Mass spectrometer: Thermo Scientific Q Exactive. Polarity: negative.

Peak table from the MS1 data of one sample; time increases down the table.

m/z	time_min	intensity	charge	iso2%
134.866	10.90	5.7e4	-	-
254.107	10.90	5.6e4	-	-
148.041	10.90	5.4e4	-	-
319.128	10.90	5.1e4	-	-
187.061	10.90	5.1e4	-	-
160.935	10.90	4.8e4	-	-
126.905	10.92	4.4e5	-	-
225.015	10.92	1.3e5	-	-
132.868	10.92	1.2e5	-	-
232.050	10.92	7.2e4	-	-
114.056	10.92	7.1e4	-	-
274.061	10.92	6.7e4	-	-
114.937	10.92	6.3e4	-	-
213.015	10.92	5.2e4	-	-
98.949	10.92	4.8e4	-	-
115.007	10.92	4.6e4	-	-
222.016	10.95	6.1e4	-	-
134.973	10.95	6.0e4	-	-
122.967	10.95	4.8e4	-	-
147.946	10.95	4.1e4	-	-
164.978	10.95	3.7e4	-	-
116.086	10.97	2.2e5	-	-
219.175	10.97	1.7e5	1	-
116.054	10.97	1.2e5	-	-
232.979	10.97	5.3e4	-	-
136.863	10.97	4.6e4	-	-
138.988	10.97	4.3e4	-	-
111.009	10.97	4.1e4	-	-
87.045	10.99	3.4e5	-	-
116.057	10.99	3.3e5	-	-
109.041	10.99	1.0e5	-	-
116.087	10.99	9.4e4	-	-
116.090	10.99	7.8e4	-	-
225.052	10.99	4.2e4	-	-
111.045	10.99	3.9e4	-	-
95.980	11.02	2.4e5	-	-
96.977	11.02	1.6e5	-	-
157.098	11.02	9.1e4	-	-
155.083	11.02	5.0e4	-	-
173.957	11.02	4.8e4	-	-
